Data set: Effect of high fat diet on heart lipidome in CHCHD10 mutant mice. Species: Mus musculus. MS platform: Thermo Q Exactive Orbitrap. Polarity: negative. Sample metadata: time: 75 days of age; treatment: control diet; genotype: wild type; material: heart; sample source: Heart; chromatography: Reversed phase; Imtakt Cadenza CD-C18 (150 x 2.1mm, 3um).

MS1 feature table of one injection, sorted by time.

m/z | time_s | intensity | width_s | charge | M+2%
640.2468 | 414 | 1.4e5 | 7 | 1 | -
494.2424 | 414 | 1.3e5 | 10 | 1 | 33
520.2452 | 414 | 1.3e5 | 8 | - | -
634.2295 | 414 | 9.7e4 | 7 | 1 | -
596.2829 | 414 | 8.1e4 | 8 | 1 | -
588.2329 | 414 | 7.7e4 | 8 | - | -
562.2300 | 414 | 7.0e4 | 7 | - | -
970.5785 | 414 | 6.1e4 | 7 | 1 | -
537.2353 | 414 | 4.9e4 | 7 | 1 | -
641.2199 | 414 | 4.8e4 | 8 | - | -
657.2381 | 414 | 4.8e4 | 8 | - | -
918.9907 | 414 | 4.5e4 | 8 | - | -
589.2504 | 416 | 9.4e4 | 11 | 1 | -
647.2799 | 416 | 5.9e4 | 8 | 1 | -
956.1211 | 416 | 4.8e4 | 8 | - | -
574.3173 | 420 | 8.1e4 | 9 | 1 | -
534.2822 | 422 | 4.5e4 | 10 | 1 | -
466.2941 | 423 | 3.9e5 | 9 | 1 | 4
582.2595 | 423 | 8.4e4 | 9 | 1 | -
947.5885 | 423 | 4.5e4 | 6 | 1 | -
547.2778 | 424 | 2.7e5 | 9 | 1 | 4
598.2746 | 424 | 2.3e5 | 9 | 1 | 6
560.2771 | 424 | 9.4e4 | 10 | 1 | -
520.2586 | 424 | 8.1e4 | 7 | - | -
666.2624 | 424 | 7.7e4 | 10 | 1 | -
592.2581 | 424 | 7.4e4 | 9 | 1 | -
546.2610 | 424 | 6.5e4 | 9 | - | -
615.2662 | 424 | 6.5e4 | 10 | 1 | -
925.6072 | 424 | 5.7e4 | 6 | 1 | -
438.3009 | 424 | 5.4e4 | 7 | 1 | -
660.2456 | 424 | 5.3e4 | 10 | 1 | -
271.2283 | 429 | 1.0e5 | 10 | 1 | -
437.2575 | 429 | 6.8e4 | 10 | 1 | -
624.3337 | 429 | 6.4e4 | 7 | 1 | -
492.3104 | 429 | 5.5e4 | 10 | 1 | -
636.3508 | 430 | 2.0e5 | 9 | 1 | -
585.3530 | 430 | 1.1e5 | 9 | 1 | -
704.3383 | 430 | 6.8e4 | 9 | - | -
558.3345 | 430 | 5.3e4 | 9 | 1 | 33
508.3418 | 430 | 5.2e4 | 9 | 1 | -
464.3171 | 431 | 6.4e4 | 7 | 1 | -
550.3177 | 433 | 6.3e4 | 9 | 1 | -
594.3790 | 435 | 1.6e5 | 9 | 1 | 9
626.3487 | 439 | 6.0e4 | 10 | 1 | -
371.2919 | 439 | 4.9e4 | 10 | 1 | -
721.3278 | 445 | 2.1e5 | 16 | - | -
773.3283 | 445 | 9.7e4 | 15 | - | -
669.3143 | 445 | 9.5e4 | 14 | - | -
840.3121 | 445 | 7.9e4 | 19 | - | -
668.2875 | 445 | 6.0e4 | 13 | - | -
576.3324 | 445 | 5.3e4 | 7 | - | -
783.2978 | 445 | 5.0e4 | 9 | - | -
297.2433 | 446 | 4.3e5 | 8 | 1 | -
626.3204 | 446 | 3.7e5 | 15 | 1 | 34
688.3208 | 446 | 2.8e5 | 14 | 1 | -
756.3081 | 446 | 1.2e5 | 15 | - | -
1217.6709 | 446 | 8.2e4 | 10 | - | -
1206.6968 | 446 | 6.8e4 | 12 | - | -
870.4032 | 446 | 6.4e4 | 10 | - | -
696.3049 | 446 | 6.1e4 | 15 | - | -
683.3463 | 446 | 5.9e4 | 7 | - | -
698.3198 | 447 | 4.9e5 | 12 | 1 | 12
1081.6967 | 447 | 3.2e5 | 9 | 1 | 46
1149.6853 | 447 | 1.3e5 | 12 | 1 | 82
612.3880 | 447 | 1.3e5 | 8 | - | -
1243.6727 | 447 | 1.2e5 | 9 | 1 | -
834.2952 | 447 | 1.1e5 | 15 | - | -
1296.6889 | 447 | 8.6e4 | 9 | - | -
1312.6711 | 447 | 7.3e4 | 8 | - | -
678.2920 | 447 | 5.5e4 | 15 | - | -
1108.7156 | 448 | 5.4e5 | 10 | 1 | 24
1227.7006 | 448 | 3.5e5 | 10 | 1 | 25
1176.7000 | 448 | 3.0e5 | 10 | 1 | 28
612.3520 | 448 | 2.9e5 | 9 | 1 | -
1143.6946 | 448 | 2.3e5 | 8 | 1 | 36
713.2840 | 448 | 2.1e5 | 12 | - | -
766.3075 | 448 | 1.9e5 | 15 | - | -
1003.6731 | 448 | 1.8e5 | 8 | 1 | -
511.3045 | 448 | 1.2e5 | 5 | - | -
1190.6424 | 448 | 7.8e4 | 9 | - | -
834.5320 | 448 | 7.4e4 | 10 | - | -
650.9515 | 448 | 6.4e4 | 9 | - | -
652.3234 | 450 | 5.2e5 | 12 | - | -
293.1759 | 450 | 2.6e5 | 14 | - | -
714.2928 | 450 | 1.8e5 | 10 | - | -
1175.6863 | 450 | 1.7e5 | 9 | - | -
1221.6815 | 450 | 1.3e5 | 10 | 1 | 54
1245.6915 | 450 | 1.2e5 | 10 | - | -
1211.6841 | 450 | 1.2e5 | 10 | 1 | -
548.2970 | 450 | 1.1e5 | 8 | - | -
755.2966 | 450 | 1.1e5 | 10 | - | -
682.3418 | 450 | 1.1e5 | 13 | - | -
1258.6319 | 450 | 9.1e4 | 5 | - | -
1166.6714 | 450 | 9.1e4 | 10 | - | -
1289.6693 | 450 | 8.7e4 | 9 | 1 | -
1239.6571 | 450 | 8.0e4 | 5 | - | -
716.2916 | 451 | 2.3e5 | 12 | 1 | 44
271.2278 | 451 | 1.4e5 | 10 | - | -
1295.6875 | 451 | 1.2e5 | 10 | - | -
283.2637 | 451 | 1.0e5 | 12 | - | -
738.2751 | 451 | 7.8e4 | 13 | - | -
669.4092 | 451 | 7.3e4 | 9 | - | -
611.3677 | 451 | 7.1e4 | 10 | - | -
1313.6767 | 451 | 5.5e4 | 8 | - | -
656.3768 | 451 | 4.9e4 | 13 | - | -
653.3413 | 452 | 5.0e5 | 14 | 1 | -
720.3108 | 452 | 2.2e5 | 14 | - | -
781.2718 | 452 | 1.1e5 | 8 | 1 | -
709.4411 | 452 | 1.0e5 | 12 | - | -
767.3120 | 452 | 8.7e4 | 8 | - | -
722.3310 | 452 | 7.1e4 | 14 | - | -
1193.6911 | 452 | 6.0e4 | 5 | - | -
709.2894 | 452 | 5.8e4 | 12 | 1 | -
784.2796 | 452 | 5.7e4 | 3 | - | -
727.3371 | 452 | 4.7e4 | 5 | - | -
594.3778 | 453 | 5.3e5 | 8 | 1 | -
772.3239 | 453 | 2.7e5 | 15 | - | -
694.3076 | 453 | 1.8e5 | 15 | 1 | -
506.3246 | 453 | 1.2e5 | 7 | 1 | -
705.3103 | 453 | 7.8e4 | 16 | - | -
662.3653 | 453 | 5.6e4 | 7 | - | -
850.2669 | 453 | 5.4e4 | 6 | - | -
309.1707 | 453 | 5.0e4 | 8 | - | -
750.3292 | 453 | 4.4e4 | 7 | - | -
647.3494 | 454 | 1.2e5 | 10 | 1 | -
788.2981 | 454 | 1.0e5 | 16 | - | -
789.3140 | 454 | 9.6e4 | 11 | 1 | -
711.2982 | 454 | 6.5e4 | 8 | - | -
736.2767 | 454 | 5.6e4 | 15 | - | -
737.3028 | 454 | 5.4e4 | 15 | - | -
849.2601 | 454 | 5.0e4 | 8 | - | -
857.2999 | 454 | 4.7e4 | 7 | - | -
643.3113 | 455 | 7.9e4 | 16 | - | -
762.2961 | 455 | 4.8e4 | 8 | 1 | -
557.1086 | 457 | 4.0e5 | 8 | 1 | 19
603.1140 | 457 | 1.5e5 | 8 | 1 | -
513.0639 | 457 | 1.3e5 | 6 | 1 | -
593.0851 | 457 | 7.2e4 | 7 | 1 | 59
671.1015 | 457 | 5.7e4 | 7 | 1 | -
620.1044 | 458 | 3.3e5 | 7 | 1 | 19
450.2993 | 458 | 1.6e5 | 11 | 1 | -
602.3489 | 463 | 5.5e4 | 6 | - | -
564.3319 | 463 | 5.5e4 | 13 | - | -
693.2194 | 464 | 1.1e5 | 12 | - | -
1071.6607 | 464 | 1.1e5 | 12 | 1 | -
984.1508 | 464 | 9.7e4 | 5 | - | -
1088.6501 | 464 | 6.0e4 | 9 | - | -
674.2423 | 464 | 4.8e4 | 8 | - | -
718.2111 | 464 | 4.8e4 | 11 | - | -
761.2075 | 464 | 4.8e4 | 13 | - | -
248.9215 | 464 | 4.8e4 | 12 | - | -
762.2147 | 464 | 4.7e4 | 11 | - | -
1003.6735 | 465 | 4.9e5 | 9 | 1 | 18
538.2680 | 465 | 4.5e5 | 14 | - | -
625.2301 | 465 | 1.8e5 | 11 | 1 | -
581.2610 | 465 | 1.4e5 | 14 | - | -
605.1747 | 465 | 1.2e5 | 8 | - | -
700.2458 | 465 | 1.1e5 | 14 | - | -
1103.5672 | 465 | 1.0e5 | 12 | - | -
752.2591 | 465 | 1.0e5 | 14 | - | -
701.2627 | 465 | 9.5e4 | 15 | 1 | -
1062.5684 | 465 | 6.6e4 | 8 | - | -
1484.9873 | 465 | 6.3e4 | 5 | - | -
634.2790 | 465 | 6.2e4 | 15 | - | -
608.2531 | 465 | 6.0e4 | 15 | - | -
675.2146 | 465 | 5.7e4 | 12 | - | -
1181.5537 | 465 | 5.6e4 | 7 | - | -
647.2253 | 465 | 5.4e4 | 11 | - | -
1554.8903 | 465 | 5.1e4 | 9 | - | -
639.2838 | 465 | 5.1e4 | 8 | - | -
1043.5658 | 465 | 5.1e4 | 9 | - | -
806.5010 | 465 | 5.0e4 | 12 | - | -
610.2674 | 466 | 5.3e5 | 11 | 1 | 11
1051.5960 | 466 | 4.3e5 | 11 | 1 | 29
600.2687 | 466 | 3.6e5 | 14 | 1 | -
999.5823 | 466 | 3.1e5 | 8 | 1 | 26
1068.5848 | 466 | 3.0e5 | 11 | - | -
1486.9067 | 466 | 2.9e5 | 8 | 1 | 43
632.2583 | 466 | 2.5e5 | 13 | - | -
1119.5850 | 466 | 1.9e5 | 8 | - | -
1045.5783 | 466 | 1.6e5 | 8 | - | -
628.2397 | 466 | 1.5e5 | 11 | 1 | 46
544.2799 | 466 | 1.2e5 | 9 | 1 | -
1041.5671 | 466 | 1.1e5 | 9 | - | -
1046.5988 | 466 | 1.1e5 | 9 | 1 | -
650.2231 | 466 | 1.1e5 | 9 | 1 | 58
1067.5694 | 466 | 1.0e5 | 9 | - | -
685.2757 | 466 | 9.0e4 | 14 | - | -
1136.5695 | 466 | 8.6e4 | 11 | - | -
1005.5894 | 466 | 8.1e4 | 6 | - | -
606.1795 | 466 | 8.0e4 | 6 | - | -
480.0256 | 466 | 7.9e4 | 11 | - | -
1496.8584 | 466 | 7.9e4 | 5 | - | -
1082.5278 | 466 | 7.2e4 | 8 | 1 | -
340.2031 | 466 | 6.8e4 | 7 | - | -
583.2361 | 466 | 6.4e4 | 7 | - | -
1135.5562 | 466 | 6.2e4 | 9 | - | -
650.9496 | 466 | 6.0e4 | 19 | - | -
1506.9705 | 466 | 5.9e4 | 7 | - | -
566.2699 | 466 | 5.4e4 | 11 | - | -
